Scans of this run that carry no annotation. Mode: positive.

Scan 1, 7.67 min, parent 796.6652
Peak m/z | 184.071 | 250.252 | 264.265 | 598.580 | 616.601 | 634.611 | 655.565 | 778.651 | 796.659
Intensity | 42 | 152 | 67 | 94 | 432 | 46 | 341 | 1000 | 626

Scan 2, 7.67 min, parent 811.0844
Peak m/z | 184.071 | 626.563 | 627.589 | 630.610 | 648.627 | 649.632 | 669.583 | 670.589 | 751.576 | 752.590
Intensity | 191 | 85 | 687 | 264 | 250 | 84 | 162 | 66 | 1000 | 168

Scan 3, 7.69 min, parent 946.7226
Peak m/z | 236.235 | 264.267 | 586.593 | 604.596 | 622.605 | 766.650 | 784.646 | 815.682 | 928.699 | 946.713
Intensity | 65 | 56 | 88 | 685 | 108 | 28 | 19 | 22 | 780 | 1000

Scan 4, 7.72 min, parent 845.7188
Peak m/z | 184.073 | 787.667 | 828.687
Intensity | 200 | 1000 | 44

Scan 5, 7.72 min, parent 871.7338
Peak m/z | 184.073 | 813.683 | 871.729
Intensity | 135 | 1000 | 228

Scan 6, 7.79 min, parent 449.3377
Peak m/z | 59.063 | 59.085 | 418.837 | 449.337
Intensity | 428 | 14 | 37 | 1000

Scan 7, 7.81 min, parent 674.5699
Peak m/z | 301.256 | 303.272 | 339.291 | 351.296 | 353.301 | 375.284 | 377.300 | 639.527 | 657.543 | 674.577
Intensity | 48 | 46 | 123 | 66 | 56 | 95 | 108 | 458 | 514 | 1000

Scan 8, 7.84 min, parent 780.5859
Peak m/z | 203.176 | 322.345 | 361.271 | 420.326 | 484.273 | 494.358 | 597.485 | 639.564 | 639.593 | 780.582
Intensity | 15 | 16 | 185 | 156 | 25 | 17 | 24 | 28 | 46 | 1000

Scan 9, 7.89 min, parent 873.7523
Peak m/z | 184.073 | 815.699 | 873.741
Intensity | 126 | 1000 | 220

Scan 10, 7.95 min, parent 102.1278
Peak m/z | 58.069 | 60.048 | 60.084 | 61.069 | 74.101 | 102.129
Intensity | 29 | 1000 | 146 | 25 | 21 | 662

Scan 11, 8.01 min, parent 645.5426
Peak m/z | 271.241 | 287.238 | 289.253 | 339.289 | 341.302 | 361.277 | 363.288 | 553.495 | 627.535 | 645.536
Intensity | 11 | 10 | 32 | 126 | 27 | 6 | 14 | 14 | 103 | 1000

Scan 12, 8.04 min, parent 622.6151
Peak m/z | 236.236 | 237.239 | 265.253 | 266.258 | 339.289 | 340.292 | 530.503 | 586.577 | 604.539
Intensity | 47 | 59 | 54 | 35 | 462 | 532 | 39 | 33 | 1000

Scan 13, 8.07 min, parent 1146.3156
Peak m/z | 281.052 | 341.018 | 355.070 | 371.102 | 429.091 | 445.122 | 503.111 | 651.141 | 1111.277 | 1146.319
Intensity | 30 | 34 | 118 | 101 | 86 | 71 | 21 | 15 | 83 | 1000

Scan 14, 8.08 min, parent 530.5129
Peak m/z | 311.294 | 373.330 | 513.487 | 530.512
Intensity | 1000 | 173 | 288 | 227

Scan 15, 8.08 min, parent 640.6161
Peak m/z | 266.256 | 339.289 | 340.293 | 341.296 | 603.536 | 604.538 | 605.539 | 623.552
Intensity | 21 | 270 | 440 | 329 | 58 | 93 | 1000 | 109

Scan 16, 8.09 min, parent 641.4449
Peak m/z | 339.289 | 340.293 | 341.296 | 342.299 | 604.537 | 605.541 | 606.544 | 624.553
Intensity | 73 | 188 | 210 | 99 | 74 | 117 | 1000 | 58

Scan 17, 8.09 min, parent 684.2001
Peak m/z | 207.033 | 221.082 | 266.998 | 281.053 | 341.018 | 355.072 | 400.981 | 429.088 | 667.459 | 684.199
Intensity | 29 | 40 | 22 | 24 | 172 | 106 | 22 | 240 | 30 | 1000

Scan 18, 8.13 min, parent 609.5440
Peak m/z | 278.281 | 279.296 | 308.296 | 327.289 | 339.289 | 574.492 | 591.536 | 591.588 | 592.603 | 609.549
Intensity | 81 | 101 | 38 | 530 | 303 | 52 | 1000 | 304 | 53 | 561

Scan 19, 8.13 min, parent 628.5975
Peak m/z | 262.254 | 280.264 | 327.289 | 328.293 | 329.296 | 340.293 | 341.295 | 593.540 | 610.593 | 628.598
Intensity | 325 | 47 | 57 | 108 | 68 | 100 | 65 | 485 | 83 | 1000

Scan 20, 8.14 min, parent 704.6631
Peak m/z | 59.063 | 184.074 | 185.080 | 313.263 | 405.309 | 628.607 | 686.570 | 687.647 | 702.419 | 704.664
Intensity | 80 | 87 | 10 | 16 | 12 | 8 | 13 | 11 | 11 | 1000

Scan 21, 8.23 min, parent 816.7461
Peak m/z | 125.000 | 184.072 | 185.075 | 798.692 | 814.091
Intensity | 44 | 1000 | 300 | 140 | 69

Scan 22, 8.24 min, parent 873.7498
Peak m/z | 184.072 | 185.075 | 186.077 | 786.604 | 815.696
Intensity | 295 | 61 | 38 | 21 | 1000

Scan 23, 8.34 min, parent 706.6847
Peak m/z | 59.063 | 184.072 | 341.297 | 381.313 | 407.312 | 601.496 | 630.624 | 648.628 | 689.545 | 695.567
Intensity | 1000 | 374 | 107 | 56 | 57 | 75 | 91 | 166 | 104 | 124

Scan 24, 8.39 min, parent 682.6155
Peak m/z | 59.063 | 440.207 | 496.270 | 497.272 | 552.332 | 553.328 | 608.392 | 609.397 | 665.457 | 682.608
Intensity | 26 | 26 | 59 | 80 | 57 | 86 | 60 | 188 | 845 | 1000

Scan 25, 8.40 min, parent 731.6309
Peak m/z | 59.064 | 184.073 | 185.073 | 590.581 | 612.612 | 630.620 | 671.533 | 678.561 | 713.606 | 714.600
Intensity | 392 | 534 | 127 | 114 | 226 | 1000 | 323 | 314 | 250 | 271

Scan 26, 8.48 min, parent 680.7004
Peak m/z | 59.063 | 381.300 | 409.331 | 495.265 | 551.328 | 575.504 | 607.391 | 645.569 | 663.454 | 663.573
Intensity | 68 | 644 | 643 | 207 | 238 | 612 | 330 | 109 | 1000 | 61

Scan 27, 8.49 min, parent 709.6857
Peak m/z | 59.063 | 88.113 | 264.268 | 604.602 | 608.390 | 622.613 | 632.620 | 664.441 | 674.599 | 692.613
Intensity | 286 | 1000 | 95 | 720 | 171 | 323 | 153 | 107 | 151 | 89

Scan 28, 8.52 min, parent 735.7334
Peak m/z | 88.113 | 184.073 | 185.074 | 264.268 | 550.476 | 612.602 | 630.620 | 648.578 | 648.627 | 735.731
Intensity | 176 | 63 | 16 | 22 | 10 | 17 | 146 | 10 | 78 | 1000

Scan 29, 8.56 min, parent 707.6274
Peak m/z | 59.063 | 382.302 | 407.313 | 408.318 | 409.331 | 410.335 | 602.521 | 630.613 | 631.616 | 690.588
Intensity | 1000 | 121 | 323 | 378 | 416 | 563 | 845 | 259 | 286 | 133

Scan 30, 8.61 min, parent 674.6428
Peak m/z | 262.251 | 264.267 | 280.260 | 290.284 | 626.619 | 638.622 | 656.631 | 674.635
Intensity | 126 | 25 | 16 | 83 | 15 | 73 | 724 | 1000

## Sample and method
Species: Homo sapiens
Study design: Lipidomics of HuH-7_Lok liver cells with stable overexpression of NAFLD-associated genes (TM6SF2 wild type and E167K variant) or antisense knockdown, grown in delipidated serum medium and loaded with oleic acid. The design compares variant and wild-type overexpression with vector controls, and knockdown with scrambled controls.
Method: positive mode QTOF
Medium: delipidated serum DMEM
Material: cells
Dose: 200 uM
Genotype: mock
Treatment: BSA-oleic acid
Time: 24 hours
Strain: HuH-7_Lok
Dataset: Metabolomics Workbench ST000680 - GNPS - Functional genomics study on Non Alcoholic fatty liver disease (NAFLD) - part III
